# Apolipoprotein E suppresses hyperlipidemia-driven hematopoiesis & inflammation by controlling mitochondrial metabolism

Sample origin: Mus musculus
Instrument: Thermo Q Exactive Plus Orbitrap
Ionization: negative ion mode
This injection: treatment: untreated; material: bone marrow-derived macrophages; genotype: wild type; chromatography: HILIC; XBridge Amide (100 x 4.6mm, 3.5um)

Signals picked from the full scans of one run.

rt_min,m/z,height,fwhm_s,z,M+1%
12.67,198.9086,7.8e4,7,-,-
12.67,138.9709,7.1e4,8,-,-
12.67,96.9483,5.8e4,10,-,-
12.67,90.9925,5.3e4,10,-,-
12.70,217.0356,1.2e6,17,-,-
12.70,191.0201,1.1e6,8,-,-
12.70,231.0512,7.6e5,17,1,9
12.70,329.9786,6.0e5,8,-,-
12.70,288.0061,3.5e5,10,-,-
12.70,351.9606,2.6e5,10,-,-
12.70,291.0838,2.3e5,5,-,-
12.70,176.9267,1.8e5,5,-,-
12.70,187.0617,1.6e5,19,-,-
12.70,263.0412,1.4e5,7,-,-
12.70,114.9364,1.4e5,29,-,-
12.70,275.0414,1.3e5,14,-,-
12.70,255.0184,1.0e5,10,-,-
12.70,234.0340,9.2e4,12,-,-
12.70,345.9526,8.5e4,7,-,-
12.70,111.0089,8.3e4,20,-,-
12.70,257.0301,7.5e4,15,-,-
12.70,367.9350,7.4e4,7,-,-
12.70,276.9320,5.5e4,17,-,-
12.73,192.0183,1.2e6,10,-,-
12.73,129.0196,1.2e6,8,-,-
12.73,145.0509,8.0e5,10,-,-
12.73,421.0654,7.7e5,7,-,-
12.73,173.0095,6.5e5,8,-,-
12.73,120.9810,6.3e5,10,-,-
12.73,314.0141,4.6e5,12,-,-
12.73,445.0539,3.9e5,12,-,-
12.73,225.0078,3.9e5,8,-,-
12.73,443.0473,3.7e5,8,-,-
12.73,174.5451,3.2e5,7,-,-
12.73,231.0148,3.0e5,7,-,-
12.73,113.0246,2.4e5,10,-,-
12.73,211.0259,1.9e5,10,-,-
12.73,125.9004,1.8e5,29,-,-
12.73,242.9784,1.6e5,7,-,-
12.73,87.0453,1.3e5,8,-,-
12.73,154.9287,1.1e5,10,-,-
12.73,306.0768,1.1e5,31,-,-
12.73,437.1423,1.1e5,12,-,-
12.73,139.0403,8.5e4,7,-,-
12.73,189.0773,8.0e4,8,-,-
12.73,343.9731,7.3e4,10,-,-
12.73,292.0321,7.2e4,8,-,-
12.73,219.0875,6.7e4,29,-,-
12.73,210.6602,6.5e4,8,-,-
12.75,65.0145,1.3e6,39,-,-
12.75,171.0304,7.1e5,7,-,-
12.75,233.0668,6.3e5,12,-,-
12.75,175.5052,5.1e5,8,-,-
12.75,247.9847,4.5e5,10,-,-
12.75,175.2662,4.4e5,8,-,-
12.75,174.9621,4.1e5,8,-,-
12.75,175.1078,3.8e5,8,-,-
12.75,174.7828,3.6e5,8,-,-
12.75,127.0403,3.1e5,10,-,-
12.75,174.5488,2.6e5,7,-,-
12.75,175.0514,2.5e5,8,-,-
12.75,174.9475,2.0e5,56,-,-
12.75,329.9884,1.9e5,10,-,-
12.75,174.7865,1.4e5,7,-,-
12.75,189.5796,1.3e5,7,-,-
12.75,267.9875,1.0e5,10,-,-
12.75,154.9959,9.2e4,68,-,-
12.75,396.0175,7.8e4,10,-,-
12.75,308.0060,6.5e4,8,-,-
12.75,327.9990,6.5e4,8,-,-
12.78,236.0308,1.7e5,17,-,-
12.78,135.0203,1.1e5,24,-,-
12.78,113.0552,7.7e4,42,-,-
12.81,209.0095,6.6e5,14,1,9
12.81,140.9990,1.2e5,10,-,-
12.84,565.0499,1.0e6,14,1,20
12.84,587.0317,2.1e5,14,1,24
12.84,141.0374,1.1e5,12,-,-
12.87,99.0064,1.7e5,139,-,-
12.87,98.9719,9.4e4,63,-,-
12.87,603.0052,5.6e4,8,-,-
12.89,164.0118,6.6e5,10,2,11
12.89,132.9533,3.7e5,17,-,-
12.89,140.9963,7.8e4,37,-,-
12.89,176.9495,6.9e4,19,-,-
12.89,311.0502,6.0e4,7,-,-
12.92,351.0129,3.2e5,10,-,-
12.92,313.0531,2.6e5,12,1,19
12.92,322.0454,2.2e5,14,-,-
12.92,134.9503,2.1e5,17,-,-
12.92,289.0682,1.9e5,10,-,-
12.92,293.0289,1.4e5,15,-,-
12.92,141.0784,1.3e5,31,-,-
12.92,190.9706,1.1e5,87,-,-
12.92,389.0523,7.6e4,10,-,-
12.92,124.9995,7.4e4,49,-,-
12.92,295.0260,7.1e4,15,-,-
12.92,278.0108,5.3e4,10,-,-
12.95,387.0269,5.5e4,32,-,-
12.98,140.8421,3.5e5,9,-,-
12.98,215.0331,1.0e5,77,-,-
12.98,192.9678,8.6e4,58,-,-
12.98,128.0103,7.8e4,96,-,-
12.98,118.8994,6.1e4,41,-,-
12.98,154.8002,5.5e4,24,-,-
12.98,88.9370,5.5e4,14,-,-
13.01,251.0199,1.5e5,12,-,-
13.01,236.0239,5.7e4,12,-,-
13.04,140.8444,1.8e5,7,-,-
13.04,140.1845,1.6e5,15,-,-
13.04,125.9004,1.3e5,27,-,-
13.04,158.9116,1.2e5,34,-,-
13.04,119.1703,7.4e4,29,-,-
13.04,155.2029,6.3e4,29,-,-
13.04,89.1122,6.0e4,29,-,-
13.07,141.3653,2.3e5,15,-,-
13.07,140.9581,1.4e5,34,-,-
13.07,140.3553,1.0e5,19,-,-
13.07,225.0044,6.5e4,8,-,-
13.07,326.0005,5.4e4,29,-,-
13.09,217.9894,7.0e5,20,-,-
13.09,237.9891,4.7e5,22,-,-
13.09,141.0115,4.7e5,32,-,-
13.09,304.0184,2.7e5,24,-,-
13.09,140.0065,2.5e5,20,-,-
13.09,197.9707,2.1e5,27,-,-
13.09,233.0306,1.6e5,10,-,-
13.09,242.0255,1.3e5,15,-,-
13.09,175.0616,1.1e5,17,-,-
13.09,140.0050,1.0e5,20,-,-
13.09,319.9927,9.5e4,24,-,-
13.09,385.0170,9.0e4,17,-,-
13.09,99.0087,7.8e4,58,-,-
13.09,199.9680,7.0e4,22,-,-
13.09,139.9524,6.8e4,20,-,-
13.09,217.0356,6.5e4,12,-,-
13.12,281.0312,7.5e5,13,1,5
13.12,191.0201,5.0e5,10,-,-
13.12,140.0168,2.4e5,15,-,-
13.12,139.6700,1.2e5,10,3,40
13.12,139.8389,1.2e5,17,-,-
13.12,629.1386,9.4e4,8,-,-
13.12,122.0249,9.3e4,25,-,-
13.12,87.0455,9.1e4,10,-,-
13.12,139.9670,8.9e4,22,-,-
13.12,318.9875,8.1e4,13,-,-
13.12,444.0328,7.7e4,8,-,-
13.12,362.0514,7.2e4,15,-,-
13.12,259.9709,5.9e4,20,-,-
13.15,303.0134,3.9e5,15,-,-
13.15,142.0165,2.3e5,17,-,-
13.15,134.0179,2.1e5,22,-,-
13.15,187.0251,1.0e5,10,-,-
13.15,400.9907,5.5e4,17,-,-
13.18,426.0231,1.1e6,19,1,11
13.18,140.0177,2.3e5,19,-,-
13.18,448.0051,1.5e5,19,-,-
13.18,588.0769,1.4e5,10,-,-
13.18,175.9887,1.1e5,20,-,-
13.18,295.9669,9.5e4,22,-,-
13.18,140.0564,8.8e4,15,-,-
13.18,395.0889,7.8e4,7,-,-
13.18,247.0463,7.4e4,15,-,-
13.21,140.0077,2.2e5,12,-,-
13.21,158.9109,1.0e5,17,-,-
13.21,249.0619,9.8e4,15,-,-
13.23,166.9755,6.4e4,10,-,-
13.26,146.0460,3.4e5,15,-,-
13.26,190.0359,2.3e5,12,-,-
13.29,161.0458,1.1e6,12,1,6
13.29,143.0349,3.0e5,15,-,-
13.29,140.6706,2.3e5,12,-,-
13.29,103.0037,1.7e5,42,-,-
13.29,140.9562,1.4e5,25,-,-
13.29,259.0227,1.2e5,17,-,-
13.32,141.0114,4.4e5,29,-,-
13.32,125.9003,1.3e5,24,-,-
13.32,158.9114,1.1e5,32,-,-
13.32,122.0249,9.1e4,31,-,-
13.32,275.0887,8.7e4,12,-,-
13.32,184.9858,8.0e4,27,-,-
13.32,289.0336,7.6e4,12,-,-
13.32,99.0452,7.2e4,15,-,-
13.32,261.0383,6.2e4,24,-,-
13.35,61.9883,1.3e6,46,-,-
13.35,116.9727,1.3e6,67,1,3
13.35,92.9281,1.9e5,77,-,-
13.37,94.9252,1.3e5,20,-,-
13.37,136.8632,7.8e4,145,-,-
13.40,65.0146,1.4e6,238,-,-
13.40,119.9471,8.6e4,32,-,-
13.43,141.0630,1.3e5,43,-,-
13.43,135.0203,8.5e4,29,-,-
13.43,196.0133,7.6e4,10,-,-
13.49,140.6719,2.1e5,20,-,-
13.49,140.9723,1.3e5,9,-,-
13.49,140.9575,1.2e5,14,-,-
13.49,158.9941,9.9e4,21,-,-
13.52,261.0730,3.1e5,10,-,-
13.52,210.9921,8.0e4,9,-,-
